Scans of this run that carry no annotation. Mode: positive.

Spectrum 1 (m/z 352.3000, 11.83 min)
164.990 85
267.991 75
278.278 111
289.249 155
292.220 198
293.134 99
294.287 178
296.101 121
307.181 322
317.320 75
320.098 167
334.166 936
335.217 999
337.257 80

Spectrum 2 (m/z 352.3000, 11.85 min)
165.048 147
278.306 131
289.246 179
292.702 190
294.236 140
296.348 142
306.342 248
307.193 136
316.216 105
317.151 98
320.023 100
334.335 717
335.215 999
352.295 240

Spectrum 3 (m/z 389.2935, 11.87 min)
269.171 60
315.182 83
326.322 123
331.134 76
332.322 83
333.094 243
343.366 82
344.175 89
351.092 87
353.338 68
368.123 63
371.158 999
372.146 227
380.960 142

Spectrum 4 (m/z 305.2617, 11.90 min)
133.121 153
151.007 700
178.954 126
217.136 247
245.186 113
247.155 90
249.024 329
255.117 88
259.200 100
269.196 131
273.077 177
277.239 345
287.248 999
288.258 499

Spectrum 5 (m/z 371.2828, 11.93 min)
227.143 60
268.266 107
281.167 80
299.201 999
315.078 31
317.327 27
329.001 49
353.278 456
355.070 32

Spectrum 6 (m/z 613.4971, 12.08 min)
318.231 717
355.122 252
356.087 540
357.082 999
358.129 377
520.246 147
553.272 181
556.539 228
557.412 652
572.524 156
583.279 180
595.341 401
596.309 546
604.644 384

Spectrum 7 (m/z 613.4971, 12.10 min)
318.298 813
355.179 273
356.107 686
357.194 484
358.130 826
359.139 194
371.290 197
537.451 260
555.628 202
557.160 999
569.360 414
570.269 265
594.983 627
596.327 800

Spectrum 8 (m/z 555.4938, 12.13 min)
367.329 45
388.337 21
470.317 21
481.383 21
493.584 21
499.146 177
503.352 62
510.409 36
520.646 196
521.488 154
537.250 54
538.558 999
539.475 62
547.097 60

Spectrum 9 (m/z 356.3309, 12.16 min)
267.956 204
268.940 149
270.095 211
274.214 471
280.097 135
292.209 136
293.273 155
296.267 147
310.293 220
311.195 787
324.247 143
326.062 144
338.247 798
339.224 999

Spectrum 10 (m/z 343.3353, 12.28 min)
138.918 26
182.140 32
183.142 38
184.165 85
195.038 27
243.167 61
253.086 28
271.330 119
280.297 999
287.258 38
298.315 74
313.250 74
325.263 237
326.281 170

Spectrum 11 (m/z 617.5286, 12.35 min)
320.305 238
375.410 76
407.217 64
418.270 87
557.229 86
561.290 62
581.594 220
582.495 68
585.313 999
586.324 250
590.309 71
599.503 572
600.375 661
601.379 100

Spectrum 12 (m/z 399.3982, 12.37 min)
199.073 71
200.193 999
255.194 43
299.132 443
339.290 31
381.312 143

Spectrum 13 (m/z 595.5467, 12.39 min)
396.323 913
481.284 79
482.115 47
494.386 95
502.194 64
535.068 73
537.818 90
539.287 202
550.436 56
553.092 48
564.537 95
577.370 428
578.273 999
579.158 454

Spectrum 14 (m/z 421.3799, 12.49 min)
218.107 55
222.169 999
275.260 54
309.166 70
347.134 83
349.174 98
361.368 115
365.092 200
375.308 330
389.382 91
393.148 826
394.116 81
403.248 580
404.299 486

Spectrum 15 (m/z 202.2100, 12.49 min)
201.206 140
202.031 6
202.039 6
202.046 5
202.079 999
202.109 18
202.124 10
202.157 16
202.167 16
202.209 507

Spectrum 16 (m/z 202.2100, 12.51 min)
85.087 141
100.069 295
101.001 200
103.118 999
110.121 199
117.143 456
131.106 254
145.046 141
163.921 153
184.170 226
199.129 193

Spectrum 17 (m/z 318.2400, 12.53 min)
160.044 175
173.999 115
188.054 214
199.199 72
202.108 112
234.171 86
248.272 95
258.143 713
272.303 75
276.244 154
286.261 86
290.309 98
300.260 999
301.229 907

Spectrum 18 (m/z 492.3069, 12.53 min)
93.013 70
97.065 69
100.013 58
100.900 54
131.072 136
184.076 91
195.038 195
212.787 77
228.234 110
238.921 56
353.191 182
390.154 79
414.165 61
447.209 999

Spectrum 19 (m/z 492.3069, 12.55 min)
194.998 596
282.325 70
286.166 105
293.160 135
362.238 66
432.297 48
433.233 100
437.250 44
446.415 94
447.314 999
451.353 41
474.347 236
475.349 144
483.798 87

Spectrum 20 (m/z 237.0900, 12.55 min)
116.969 999
134.980 135
152.991 39
195.038 774

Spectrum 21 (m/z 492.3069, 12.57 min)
194.970 543
282.244 58
286.075 65
293.146 92
370.214 50
432.298 125
433.184 58
436.316 115
447.243 999
448.435 53
457.294 67
474.390 253
475.344 175
483.855 86

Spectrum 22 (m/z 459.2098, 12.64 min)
297.149 24
347.039 45
353.211 559
387.215 275
403.139 999
403.849 35
441.354 70

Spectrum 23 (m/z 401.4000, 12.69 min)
200.195 436
201.169 758
202.203 393
243.156 445
299.048 870
301.152 205
308.938 209
329.164 229
345.314 298
355.315 579
357.327 254
365.209 230
369.387 413
383.209 999

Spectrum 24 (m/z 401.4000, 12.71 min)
200.206 175
202.209 206
243.132 439
299.041 846
300.077 127
343.223 143
355.237 371
356.364 133
357.265 136
365.393 192
368.949 195
373.391 194
383.269 999
384.279 561

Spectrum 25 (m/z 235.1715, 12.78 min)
121.082 32
133.042 40
151.162 23
175.141 21
179.080 999
179.933 24
193.067 196
207.172 66
217.174 574

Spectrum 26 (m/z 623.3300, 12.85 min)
117.011 999
147.022 132
159.022 89
165.032 167
215.085 124
323.179 124
331.088 128
353.190 242
361.099 500
371.202 110
387.152 210
417.162 834
434.161 77
623.322 596

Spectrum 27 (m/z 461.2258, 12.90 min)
297.097 38
349.171 32
353.175 911
405.144 999

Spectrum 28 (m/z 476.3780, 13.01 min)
102.910 30
110.081 30
118.908 31
133.087 51
200.203 999
221.119 99
252.074 31
269.010 32
320.690 32
375.176 302
419.141 221
420.146 986
431.241 56
436.440 34

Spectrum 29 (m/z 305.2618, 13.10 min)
133.162 93
151.069 537
179.220 93
217.167 87
243.308 106
249.090 173
259.196 197
263.247 84
269.224 208
270.186 170
273.287 103
277.276 285
287.258 999
288.247 299

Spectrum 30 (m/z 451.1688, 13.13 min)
331.161 57
377.142 24
387.208 628
387.854 31
395.133 999
433.161 550
433.873 20

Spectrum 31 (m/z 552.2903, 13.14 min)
331.133 34
387.196 135
395.105 188
433.158 98
451.168 999

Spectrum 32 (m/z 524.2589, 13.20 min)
393.294 66
451.115 999
452.173 108
468.213 119
469.166 208
479.205 288
481.310 156
482.197 926
483.305 89
492.246 223
501.758 78
506.207 706
507.169 745
514.881 61

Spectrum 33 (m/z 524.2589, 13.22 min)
451.151 999
461.416 98
463.815 83
469.122 160
479.177 151
480.148 132
481.194 121
482.183 859
492.137 145
505.549 85
506.269 775
507.205 819
508.301 99
515.772 241

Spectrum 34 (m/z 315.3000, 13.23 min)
175.000 124
187.135 70
231.151 98
241.166 76
243.196 64
255.257 47
256.092 50
259.028 177
270.201 999
271.048 35
279.254 48
283.154 39
285.226 44
297.273 341

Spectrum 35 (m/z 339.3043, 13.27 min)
254.980 31
267.180 98
275.080 116
279.274 33
280.266 37
283.169 53
294.139 999
295.101 41
297.314 45
303.228 91
307.180 104
311.180 30
321.145 519
322.238 76

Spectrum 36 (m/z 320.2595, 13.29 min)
147.089 125
161.082 79
206.164 47
208.122 44
221.256 40
223.152 61
236.281 74
241.265 76
250.224 43
257.141 38
260.251 99
264.071 110
285.253 136
303.172 999

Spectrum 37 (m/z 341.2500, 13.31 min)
125.069 36
168.053 32
251.118 140
260.224 25
269.201 23
275.270 27
277.264 29
278.214 93
281.211 28
293.179 260
296.239 74
306.224 52
323.255 121
324.210 999

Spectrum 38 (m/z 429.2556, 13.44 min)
98.985 999
149.046 228
167.057 97
185.119 47
208.954 357
225.045 73
233.155 101
259.949 46
318.926 96
331.133 65
341.021 378
359.031 877
383.291 110
411.293 110

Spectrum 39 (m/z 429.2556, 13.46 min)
233.163 111
257.096 32
318.935 618
341.033 999
357.204 39
359.042 89
369.284 38
373.269 205
383.257 463
387.304 37
393.383 68
397.287 55
411.246 438
412.217 82

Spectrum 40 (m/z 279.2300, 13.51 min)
123.092 52
147.102 78
149.132 48
151.132 61
163.133 157
165.138 177
167.076 56
173.139 49
181.130 48
223.157 63
233.198 92
243.226 333
261.239 999
262.238 149

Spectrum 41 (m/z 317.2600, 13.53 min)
176.139 94
189.221 89
231.083 84
233.154 196
243.186 120
245.194 161
259.251 129
260.133 126
261.171 233
275.149 88
281.261 120
299.278 999
300.181 243
301.175 103

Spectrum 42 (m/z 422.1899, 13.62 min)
306.236 22
324.261 60
362.225 30
377.347 66
394.216 28
404.320 293
405.155 999
406.025 40

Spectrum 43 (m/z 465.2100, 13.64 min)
171.088 117
259.073 674
393.376 260
402.323 174
405.128 621
409.256 855
411.490 333
418.182 139
419.345 338
433.198 404
436.216 340
447.240 999
448.129 478
456.889 350

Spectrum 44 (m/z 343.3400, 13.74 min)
143.011 62
175.017 185
227.049 266
231.079 111
249.016 86
257.059 73
260.142 142
267.027 69
283.112 482
287.026 61
287.070 999
313.006 172
325.045 134
326.989 72

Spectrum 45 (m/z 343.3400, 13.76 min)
231.138 114
243.037 161
269.260 106
280.308 999
283.140 125
287.142 603
288.188 81
297.349 82
298.277 559
301.161 85
311.140 92
313.040 120
325.251 528
326.273 202

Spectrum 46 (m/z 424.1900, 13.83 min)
101.060 999
163.844 590
212.066 610
245.806 604
307.381 561

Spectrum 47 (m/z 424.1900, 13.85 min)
283.120 79
319.210 74
320.363 68
333.367 103
361.213 67
365.354 203
369.439 242
378.453 101
379.310 302
389.356 119
402.370 86
406.210 719
407.258 999
415.378 198

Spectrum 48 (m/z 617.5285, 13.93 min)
320.305 273
443.039 147
449.210 148
502.752 152
520.053 177
533.009 160
561.325 257
562.124 164
573.678 237
582.055 251
582.724 148
585.276 288
599.376 999
600.351 853

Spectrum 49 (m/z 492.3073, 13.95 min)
194.990 999
393.229 117
394.216 291
429.385 63
436.214 219
447.297 250
449.056 116
450.145 771
450.795 62
457.492 95
474.352 216
475.210 310
484.006 759
484.962 53

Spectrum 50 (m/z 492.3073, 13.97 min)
195.008 801
393.087 132
394.191 315
436.227 129
437.317 71
447.323 293
449.243 110
450.179 999
457.380 81
469.303 43
474.310 275
475.277 176
483.813 657
484.416 71

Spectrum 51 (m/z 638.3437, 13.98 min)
116.848 35
146.119 43
165.799 32
250.737 37
312.721 38
393.091 69
394.092 75
472.294 35
525.181 92
526.187 293
564.025 35
581.251 152
582.250 999
596.938 40

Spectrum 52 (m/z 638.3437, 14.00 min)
325.302 31
432.128 33
519.576 22
526.386 23
581.249 195
582.280 999
583.170 56
593.519 31
602.467 26
606.684 26
620.346 131
621.372 277
629.443 38

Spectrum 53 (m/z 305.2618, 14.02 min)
89.116 77
133.094 50
151.065 391
179.129 62
207.169 55
227.982 45
243.235 65
249.158 89
259.200 133
261.165 60
270.179 53
277.335 90
287.151 999
288.243 496

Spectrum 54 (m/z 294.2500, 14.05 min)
156.143 38
170.108 305
196.160 63
210.263 87
221.077 38
224.265 44
233.228 32
234.173 168
238.141 74
241.214 80
258.281 27
259.196 277
276.257 944
277.211 999

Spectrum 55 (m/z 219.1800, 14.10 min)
121.162 517
135.034 402
141.064 957
145.003 347
149.175 671
151.111 35
159.104 280
163.167 694
173.221 176
175.124 84
177.085 355
201.137 999
203.186 187
211.130 33

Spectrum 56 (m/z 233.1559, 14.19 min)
109.142 72
121.098 171
135.106 239
149.057 183
163.027 134
171.020 74
175.176 73
177.038 333
187.035 72
188.166 62
189.098 97
191.158 316
205.248 292
215.172 999

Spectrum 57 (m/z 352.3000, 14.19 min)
113.846 610
116.968 799
148.063 614
163.093 647
202.070 672
218.017 721
256.844 780
282.158 859
335.296 999

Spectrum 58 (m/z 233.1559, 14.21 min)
108.978 82
111.095 86
121.136 87
133.135 83
135.115 52
137.128 51
159.084 37
163.143 160
167.190 54
175.191 112
177.138 95
191.168 224
205.146 131
215.166 999

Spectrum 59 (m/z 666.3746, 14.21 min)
223.054 29
271.208 64
279.116 95
335.180 98
433.158 34
453.127 59
509.189 387
565.252 162
621.315 999

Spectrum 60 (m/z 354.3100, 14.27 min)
103.103 476
175.044 198
225.130 120
266.958 148
281.120 36
282.239 133
290.286 28
308.191 52
309.346 124
318.261 999
322.128 34
336.226 333
337.232 209
339.266 24

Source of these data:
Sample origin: Mus musculus
MS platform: LTQ Orbitrap Velos
Preparation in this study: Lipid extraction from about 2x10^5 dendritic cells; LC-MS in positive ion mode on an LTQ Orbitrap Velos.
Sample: method: lipidomics, positive mode, LTQ Orbitrap Velos; material: dendritic cells; time: 24 h; treatment: West Nile virus wild type (WNV-NY)
Title: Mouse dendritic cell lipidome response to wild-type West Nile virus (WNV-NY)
